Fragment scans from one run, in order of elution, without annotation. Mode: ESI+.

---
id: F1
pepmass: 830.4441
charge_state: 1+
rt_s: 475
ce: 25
ions:
  830.4354: 37
  812.6173: 1
  784.4479: 1
  771.4946: 8
  770.4210: 2
  762.4575: 100
  716.4526: 37
  700.4877: 50
  657.3791: 7
  647.5015: 10
  645.4871: 1
  641.4136: 31
  534.2489: 27
  517.4216: 29
  495.4396: 29
  478.3259: 1
  475.1770: 3
  472.2773: 2
  450.2971: 46
  422.2640: 2
  413.2056: 2
  391.2222: 1
  301.8437: 4
  290.0074: 2
  286.0364: 4
  268.0251: 4
  250.2530: 3
  211.2053: 3
  207.9973: 3
  185.0764: 3
  184.0729: 70
  146.9815: 36
  124.9996: 2
  104.1072: 3
  95.0857: 1
  86.0968: 21

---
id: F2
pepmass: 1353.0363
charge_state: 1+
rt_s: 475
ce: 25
ions:
  1353.0409: 3
  861.5675: 2
  700.4880: 2
  678.5058: 9
  675.5425: 5
  198.0891: 1
  184.0728: 100
  146.9817: 2
  125.0001: 1
  104.1071: 3
  86.0967: 5

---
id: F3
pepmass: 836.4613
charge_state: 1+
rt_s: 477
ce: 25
ions:
  836.4504: 11
  818.5926: 3
  777.5490: 5
  701.4948: 2
  700.4871: 100
  695.4980: 10
  653.5448: 9
  641.4131: 43
  608.1954: 2
  517.4219: 37
  495.4398: 20
  494.4818: 6
  493.4798: 6
  492.4758: 3
  451.3032: 2
  450.2987: 5
  413.2068: 2
  314.0345: 16
  301.8257: 4
  296.0246: 3
  266.2747: 2
  265.2715: 7
  264.2681: 8
  237.2412: 5
  236.2366: 7
  185.0756: 3
  184.0729: 70
  146.9814: 51
  109.1008: 2
  105.0701: 2
  104.1072: 3
  95.0857: 2
  93.0702: 2
  91.0541: 2
  86.0968: 20
  81.0700: 2

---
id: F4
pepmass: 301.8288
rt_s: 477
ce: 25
ions:
  301.8299: 59
  294.6922: 51
  284.2915: 64
  267.1935: 100
  256.2613: 91
  249.1840: 58
  240.2321: 66
  212.1583: 57
  204.1310: 62
  203.1808: 83
  184.0458: 63
  155.1057: 62
  144.9088: 59
  106.0859: 51
  95.9909: 56
  77.0999: 47

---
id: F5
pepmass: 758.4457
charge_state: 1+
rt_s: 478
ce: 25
ions:
  758.4469: 5
  715.4319: 1
  701.4883: 2
  700.4872: 87
  699.4630: 4
  664.4658: 1
  641.4138: 40
  617.4485: 6
  575.4734: 3
  573.4862: 11
  540.4760: 1
  522.2660: 1
  521.2619: 1
  517.4221: 34
  496.4478: 1
  495.4391: 16
  450.2959: 2
  429.0878: 2
  415.0343: 1
  413.2053: 2
  359.0287: 2
  313.2737: 3
  301.8469: 2
  299.0592: 5
  239.0941: 1
  186.0775: 2
  185.0760: 2
  184.0729: 100
  167.0544: 1
  164.0078: 3
  146.9814: 40
  124.9995: 1
  120.9658: 2
  104.1071: 3
  95.0858: 2
  86.0968: 18

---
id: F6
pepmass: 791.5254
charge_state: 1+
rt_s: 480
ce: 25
ions:
  732.4431: 1
  723.5392: 98
  688.4097: 1
  686.4378: 2
  665.4688: 1
  664.4661: 100
  540.4741: 92
  518.4926: 2
  510.4644: 4
  500.4815: 2
  463.2188: 8
  435.1878: 8
  301.8149: 1
  292.0403: 7
  274.0296: 5
  273.9679: 1
  185.0767: 3
  184.0729: 22
  146.9815: 10
  104.1072: 5
  86.0968: 19

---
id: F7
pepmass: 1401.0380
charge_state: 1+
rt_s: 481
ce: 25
ions:
  1401.0394: 8
  724.5399: 2
  723.5391: 100
  700.4872: 65
  697.5216: 2
  692.5238: 2
  665.4728: 1
  664.4660: 88
  641.4137: 25
  638.4503: 1
  541.4759: 1
  540.4739: 78
  518.4938: 2
  517.4217: 22
  514.4602: 1
  500.4815: 2
  495.4397: 9
  198.0885: 7
  184.0730: 5
  146.9815: 28
  104.1071: 2
  86.0968: 23

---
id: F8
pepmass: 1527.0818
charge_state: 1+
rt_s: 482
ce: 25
ions:
  1527.0846: 5
  827.5407: 1
  826.5338: 62
  818.5646: 2
  767.4601: 34
  726.5048: 1
  724.5414: 4
  723.5392: 100
  665.4695: 5
  664.4662: 92
  643.4680: 52
  621.4871: 5
  541.4774: 4
  540.4740: 87
  518.4935: 2
  500.4813: 2
  301.8192: 2
  198.0888: 7
  184.0729: 8
  146.9814: 20
  104.1071: 5
  86.0968: 28

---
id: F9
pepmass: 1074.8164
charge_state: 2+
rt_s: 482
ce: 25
ions:
  1427.0721: 2
  1426.0967: 2
  1425.0846: 4
  1424.0948: 2
  726.5037: 6
  725.5453: 13
  724.5426: 60
  723.5389: 100
  723.0184: 2
  722.5159: 2
  700.4844: 1
  667.4303: 2
  666.4716: 8
  665.4695: 42
  664.4659: 78
  543.4345: 2
  542.4794: 4
  541.4773: 29
  540.4738: 57
  518.4905: 1
  450.2946: 1
  301.8439: 1
  198.0888: 2
  184.0726: 4
  146.9815: 9
  104.1070: 4
  87.0994: 1
  86.0968: 19

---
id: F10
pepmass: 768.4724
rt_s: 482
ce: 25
ions:
  700.4875: 42
  644.4718: 27
  643.4645: 1
  641.4146: 18
  622.4865: 2
  585.4851: 2
  551.4995: 1
  523.4665: 1
  517.4216: 18
  495.4392: 11
  467.4079: 1
  450.2964: 1
  207.9980: 1
  186.0774: 8
  185.0764: 21
  184.0729: 100
  146.9814: 33
  104.1070: 2
  86.0967: 10
  81.0701: 1

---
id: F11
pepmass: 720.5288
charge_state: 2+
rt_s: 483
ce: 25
ions:
  1354.9650: 2
  864.5006: 13
  863.4968: 48
  805.4276: 1
  804.4228: 5
  720.5315: 100
  695.4772: 1
  691.4972: 18
  690.9946: 27
  681.4348: 2
  680.4313: 8
  661.4548: 2
  654.4161: 3
  636.4047: 1
  629.5003: 1
  629.0009: 2
  519.4955: 8
  518.4925: 36
  501.4856: 7
  500.4818: 35
  462.2912: 5
  461.7892: 14
  432.2551: 2
  370.2554: 3
  364.0215: 1
  346.0112: 1
  301.8322: 2
  280.2630: 8
  262.2524: 6
  185.0763: 3
  184.0730: 34
  104.1073: 4
  95.0849: 1
  86.0968: 16
  83.0851: 1
  81.0696: 1

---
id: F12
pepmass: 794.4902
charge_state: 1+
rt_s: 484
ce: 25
ions:
  735.4359: 1
  726.5025: 100
  667.4293: 47
  577.5203: 2
  543.4367: 47
  521.4552: 20
  495.4393: 2
  476.3107: 1
  450.2994: 1
  439.2223: 1
  413.2060: 1
  301.8391: 1
  222.0884: 1
  186.0772: 1
  185.0766: 4
  184.0729: 41
  146.9814: 46
  104.1070: 2
  86.0967: 16

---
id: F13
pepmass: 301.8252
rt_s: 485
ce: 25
ions:
  301.8231: 100
  267.1941: 71
  256.2635: 35
  240.2337: 29
  239.1994: 29
  208.9351: 23
  203.1264: 35
  136.9416: 21
  127.0750: 24
  121.1012: 27
  89.0336: 25

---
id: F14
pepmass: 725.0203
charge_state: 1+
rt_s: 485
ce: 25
ions:
  666.4728: 15
  665.4695: 75
  664.4656: 8
  542.4805: 15
  541.4771: 100
  540.4739: 19
  519.4954: 2
  501.4845: 3
  184.0728: 2
  147.9841: 1
  146.9814: 19
  87.1001: 3
  86.0967: 18

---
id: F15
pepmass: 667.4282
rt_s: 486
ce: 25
ions:
  667.4286: 30
  543.4365: 72
  521.4553: 31
  439.2207: 2
  413.2038: 1
  237.2207: 2
  211.2051: 2
  188.0083: 1
  146.9814: 100
  135.1166: 1
  123.1167: 1
  109.1012: 2
  97.1014: 2
  95.0857: 3
  85.1015: 1
  83.0858: 1
  81.0702: 2

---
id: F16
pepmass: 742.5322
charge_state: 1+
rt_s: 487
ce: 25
ions:
  683.4006: 59
  559.4885: 1
  559.4056: 4
  521.4562: 6
  301.8223: 1
  184.0729: 100
  162.9553: 68
  124.9997: 1
  86.0968: 23

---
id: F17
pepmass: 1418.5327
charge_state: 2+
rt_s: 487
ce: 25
ions:
  1418.5327: 47
  1068.7543: 7
  1068.2576: 10
  1067.7662: 32
  1067.2687: 55
  1066.7864: 35
  1066.2858: 13
  980.7065: 5
  954.6985: 9
  953.6711: 6
  953.1576: 11
  940.1503: 5
  727.4961: 11
  726.4957: 26
  719.5377: 4
  718.5364: 14
  715.5065: 6
  715.0212: 5
  714.5259: 8
  704.5137: 4
  667.4236: 6
  543.4326: 5
  522.4592: 5
  521.4562: 18
  477.3156: 20
  476.3125: 100
  451.3001: 10
  450.2975: 60
  417.2384: 4
  301.8481: 7
  199.0916: 5
  198.0885: 82
  184.0729: 53
  146.9811: 6
  104.1072: 25
  86.0967: 55

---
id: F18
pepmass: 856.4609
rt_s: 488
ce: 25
ions:
  856.4553: 26
  797.5093: 2
  796.4365: 1
  788.4730: 57
  769.4760: 7
  742.4676: 20
  726.5028: 29
  689.5034: 2
  683.3973: 4
  673.5106: 2
  671.4998: 38
  667.4299: 17
  649.5167: 14
  560.2658: 10
  551.4896: 2
  543.4376: 19
  534.2492: 5
  521.4554: 16
  487.2179: 1
  476.3129: 13
  450.2970: 14
  286.0351: 2
  268.0245: 3
  207.9977: 100
  186.0776: 2
  185.0764: 6
  184.0730: 43
  146.9815: 19
  124.9997: 1
  120.9660: 13
  110.0212: 4
  109.1014: 1
  104.1071: 2
  95.0855: 3
  86.0968: 12
  81.0703: 2

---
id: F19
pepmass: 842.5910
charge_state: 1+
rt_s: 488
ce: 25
ions:
  783.4333: 11
  728.5034: 1
  726.4993: 2
  680.5449: 1
  659.4365: 2
  543.4343: 1
  518.4920: 18
  502.4968: 7
  500.4817: 14
  488.4825: 3
  339.2884: 1
  321.9528: 1
  280.2627: 9
  264.2682: 2
  262.2523: 100
  256.2630: 3
  250.2524: 9
  184.0729: 9
  162.9555: 7
  146.9816: 2
  145.0488: 1
  127.0386: 1
  86.0968: 6
  85.0287: 2

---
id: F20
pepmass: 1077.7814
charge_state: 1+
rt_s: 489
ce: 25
ions:
  728.5080: 3
  727.5058: 24
  726.5024: 100
  725.5396: 3
  724.5416: 10
  723.5404: 16
  718.5380: 2
  669.4321: 2
  668.4406: 12
  667.4296: 61
  666.4721: 3
  665.4702: 17
  664.4669: 19
  545.4440: 2
  544.4428: 12
  543.4374: 63
  542.4798: 2
  541.4774: 15
  540.4736: 24
  522.4618: 5
  521.4561: 23
  516.2680: 2
  477.3151: 2
  476.3108: 3
  450.2963: 3
  438.9294: 5
  370.9446: 3
  333.1057: 2
  301.8437: 5
  198.0886: 3
  184.0723: 7
  146.9814: 70
  104.1070: 3
  97.1015: 2
  87.1002: 2
  86.0967: 34

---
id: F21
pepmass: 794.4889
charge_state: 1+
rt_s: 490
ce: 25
ions:
  735.4416: 2
  726.5029: 76
  667.4299: 39
  611.4613: 1
  577.5153: 2
  543.4373: 40
  521.4550: 15
  495.4381: 2
  476.3157: 2
  439.2221: 1
  354.1310: 2
  301.8499: 1
  222.0885: 3
  186.0774: 5
  185.0765: 12
  184.0729: 100
  162.9551: 1
  146.9815: 34
  124.9998: 2
  104.1071: 2
  86.0968: 16

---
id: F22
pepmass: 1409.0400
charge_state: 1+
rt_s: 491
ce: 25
ions:
  1409.0383: 6
  705.5242: 14
  704.5206: 14
  198.0885: 2
  185.0764: 7
  184.0728: 100
  124.9997: 1
  86.0967: 3

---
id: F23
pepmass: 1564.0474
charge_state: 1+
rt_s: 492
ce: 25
ions:
  730.5274: 1
  728.5117: 4
  727.5037: 5
  726.5034: 6
  723.5314: 2
  705.5254: 9
  704.5210: 9
  669.4234: 1
  668.4343: 3
  667.4290: 2
  664.4614: 2
  545.4457: 2
  544.4390: 2
  543.4328: 4
  540.4741: 1
  521.4562: 1
  185.0767: 6
  184.0729: 100
  146.9814: 9
  104.1072: 2
  86.0968: 7

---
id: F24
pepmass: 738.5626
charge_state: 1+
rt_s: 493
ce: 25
ions:
  738.5599: 9
  184.0728: 100
  124.9998: 1
  86.0967: 3

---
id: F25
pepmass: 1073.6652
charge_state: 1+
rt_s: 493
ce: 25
ions:
  1073.6676: 100
  870.5887: 7
  568.1805: 1

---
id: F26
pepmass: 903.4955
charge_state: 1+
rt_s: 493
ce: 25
ions:
  903.4938: 76
  741.4387: 2
  647.2555: 2
  626.5211: 23
  625.5164: 4
  625.2734: 1
  485.2031: 3
  437.2030: 2
  349.2113: 1
  340.2920: 5
  339.2889: 6
  328.0164: 1
  305.0000: 5
  286.9895: 100
  268.9796: 3
  203.1788: 1
  95.0858: 2
  81.0702: 1

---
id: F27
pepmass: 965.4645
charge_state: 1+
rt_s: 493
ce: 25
ions:
  965.4549: 9
  919.4593: 73
  919.2572: 4
  880.4869: 4
  845.4161: 8
  757.4080: 72
  757.2584: 4
  681.2281: 25
  639.4907: 8
  633.2310: 35
  619.2487: 4
  607.1946: 100
  603.1951: 4
  600.2213: 5
  589.1805: 7
  564.7038: 3
  559.1934: 57
  547.1745: 6
  541.1842: 4
  519.1768: 4
  476.3127: 3
  445.1399: 3
  409.0163: 3
  389.9849: 6
  387.9953: 3
  366.9700: 26
  363.0119: 4
  361.9890: 4
  348.9604: 50
  343.9814: 6
  338.9768: 15
  320.9651: 99
  302.9550: 39
  301.8580: 6
  301.8173: 8
  184.0732: 9

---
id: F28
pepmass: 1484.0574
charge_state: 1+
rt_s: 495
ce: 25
ions:
  1484.0619: 4
  780.5512: 3
  754.5341: 12
  753.5215: 4
  752.5186: 2
  730.5362: 9
  704.5213: 3
  694.4470: 2
  693.4446: 1
  570.4562: 2
  569.4523: 1
  476.3141: 1
  198.0885: 3
  184.0728: 100
  146.9812: 3
  124.9998: 1
  104.1071: 1
  86.0968: 5

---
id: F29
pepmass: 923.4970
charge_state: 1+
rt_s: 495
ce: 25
ions:
  923.4943: 100
  779.4553: 4
  681.4770: 2
  663.4724: 1
  659.2479: 3
  641.2380: 2
  637.2681: 3
  625.5208: 2
  619.2534: 3
  585.2112: 3
  567.2006: 4
  563.2273: 2
  545.2195: 3
  497.1972: 3
  479.1865: 9
  475.2123: 16
  457.2018: 4
  423.1592: 1
  399.2199: 6
  384.2204: 1
  369.2091: 1
  361.2729: 4
  361.2044: 3
  343.1937: 39
  340.9931: 1
  339.2887: 23
  339.2206: 4
  321.2091: 3
  316.9943: 6
  301.8302: 3
  298.9902: 27
  280.9732: 3
  265.2509: 1
  109.1014: 1
  95.0858: 1
  81.0703: 1

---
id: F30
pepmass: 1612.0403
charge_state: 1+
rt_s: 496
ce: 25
ions:
  1612.0403: 2
  969.5101: 2
  754.5186: 3
  753.5209: 36
  752.5185: 62
  730.5257: 2
  727.6542: 3
  727.5057: 77
  726.5032: 95
  695.4460: 2
  694.4481: 18
  693.4441: 31
  668.4329: 32
  667.4293: 44
  571.4642: 2
  570.4543: 17
  569.4523: 33
  548.4733: 5
  547.4714: 9
  544.4403: 30
  543.4369: 50
  540.4730: 2
  522.4586: 7
  521.4562: 17
  514.2172: 2
  477.3164: 2
  476.3133: 7
  450.2976: 3
  439.2193: 5
  185.0766: 2
  184.0729: 37
  164.9918: 2
  147.9846: 2
  146.9814: 100
  104.1070: 5
  86.0967: 35

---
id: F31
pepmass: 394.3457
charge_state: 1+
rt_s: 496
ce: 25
ions:
  394.3455: 100

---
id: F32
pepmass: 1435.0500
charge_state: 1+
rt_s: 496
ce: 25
ions:
  1435.0538: 4
  731.5395: 6
  730.5363: 6
  705.5242: 6
  704.5208: 7
  198.0884: 2
  185.0764: 7
  184.0727: 100
  124.9996: 1
  104.1071: 1
  86.0967: 3

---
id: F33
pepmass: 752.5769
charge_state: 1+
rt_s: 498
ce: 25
ions:
  694.4507: 2
  693.4445: 62
  570.4559: 2
  569.4522: 97
  547.4706: 34
  498.2961: 2
  476.3111: 2
  439.2216: 6
  301.8441: 1
  237.2207: 4
  219.2096: 1
  184.0728: 54
  146.9813: 100
  135.1162: 2
  123.1169: 1
  121.1012: 2
  109.1011: 1
  97.1015: 1
  95.0857: 2
  86.0967: 29
  83.0858: 1
  81.0703: 2

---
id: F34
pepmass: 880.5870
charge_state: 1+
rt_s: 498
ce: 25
ions:
  793.4663: 1
  621.4854: 3
  575.5021: 98
  556.5298: 2
  538.5185: 2
  476.3188: 1
  353.3049: 1
  339.2892: 3
  311.2573: 1
  301.8434: 5
  301.8021: 1
  287.9935: 2
  286.9897: 13
  283.0179: 10
  265.2524: 3
  247.2406: 1
  237.2207: 3
  184.0728: 100
  146.9810: 2
  135.1163: 3
  124.9998: 2
  123.1168: 2
  121.1011: 3
  111.1170: 1
  109.1012: 2
  107.0851: 1
  97.1014: 3
  95.0856: 4
  86.0966: 4
  83.0858: 3
  81.0703: 4

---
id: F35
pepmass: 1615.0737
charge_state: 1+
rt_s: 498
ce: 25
ions:
  730.5360: 20
  184.0728: 100
  146.9815: 2
  104.1074: 1
  86.0967: 4

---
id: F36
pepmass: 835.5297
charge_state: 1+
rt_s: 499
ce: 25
ions:
  705.4864: 1
  694.4852: 1
  676.4886: 1
  650.5207: 51
  649.5175: 4
  577.3679: 2
  575.5017: 23
  385.2722: 1
  340.2901: 2
  339.2895: 3
  301.8182: 1
  265.2528: 3
  222.0889: 2
  185.0763: 14
  184.0728: 100
  149.1322: 1
  145.1008: 1
  135.1167: 2
  133.1009: 1
  131.0855: 2
  124.9998: 2
  123.1165: 1
  121.1010: 3
  119.0852: 1
  117.0697: 1
  109.1014: 2
  107.0857: 2
  105.0699: 1
  97.1015: 2
  95.0857: 5
  93.0701: 3
  91.0547: 2
  86.0967: 4
  83.0858: 3
  81.0702: 5
  79.0547: 2

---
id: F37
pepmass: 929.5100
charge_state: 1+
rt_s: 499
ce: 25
ions:
  929.5100: 76
  767.4547: 2
  652.5337: 1
  647.2561: 2
  625.2742: 2
  485.2030: 3
  463.2182: 2
  349.2109: 1
  305.0002: 4
  286.9894: 100
  268.9792: 3

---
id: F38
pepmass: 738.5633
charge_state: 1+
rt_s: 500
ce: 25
ions:
  738.5582: 9
  184.0728: 100
  124.9998: 1
  104.1072: 1
  86.0968: 3

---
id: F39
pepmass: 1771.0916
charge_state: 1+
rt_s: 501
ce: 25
ions:
  626.5208: 78
  625.5172: 100
  393.3015: 2
  340.2920: 18
  339.2886: 60
  301.8131: 2
  269.2251: 4
  265.2524: 5
  247.2405: 2
  203.1789: 9
  184.0727: 2
  175.1472: 1
  171.1161: 2
  157.1006: 2
  149.1324: 2
  147.1168: 3
  146.9813: 2
  145.1006: 2
  135.1169: 4
  133.1009: 5
  131.0855: 2
  123.1162: 2
  121.1012: 5
  119.0854: 6
  117.0695: 2
  111.1166: 2
  109.1012: 5
  107.0857: 3
  105.0700: 4
  97.1013: 3
  95.0858: 9
  93.0700: 4
  91.0545: 5
  83.0858: 4
  81.0702: 7
  79.0548: 3

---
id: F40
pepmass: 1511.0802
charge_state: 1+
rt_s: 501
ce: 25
ions:
  1511.0846: 3
  781.5549: 6
  780.5513: 6
  731.5394: 5
  730.5363: 6
  198.0886: 2
  185.0764: 6
  184.0728: 100
  124.9998: 1
  104.1071: 1
  86.0968: 4

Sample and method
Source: Homo sapiens
Mass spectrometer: ABI Sciex 6600 TripleTOF
Run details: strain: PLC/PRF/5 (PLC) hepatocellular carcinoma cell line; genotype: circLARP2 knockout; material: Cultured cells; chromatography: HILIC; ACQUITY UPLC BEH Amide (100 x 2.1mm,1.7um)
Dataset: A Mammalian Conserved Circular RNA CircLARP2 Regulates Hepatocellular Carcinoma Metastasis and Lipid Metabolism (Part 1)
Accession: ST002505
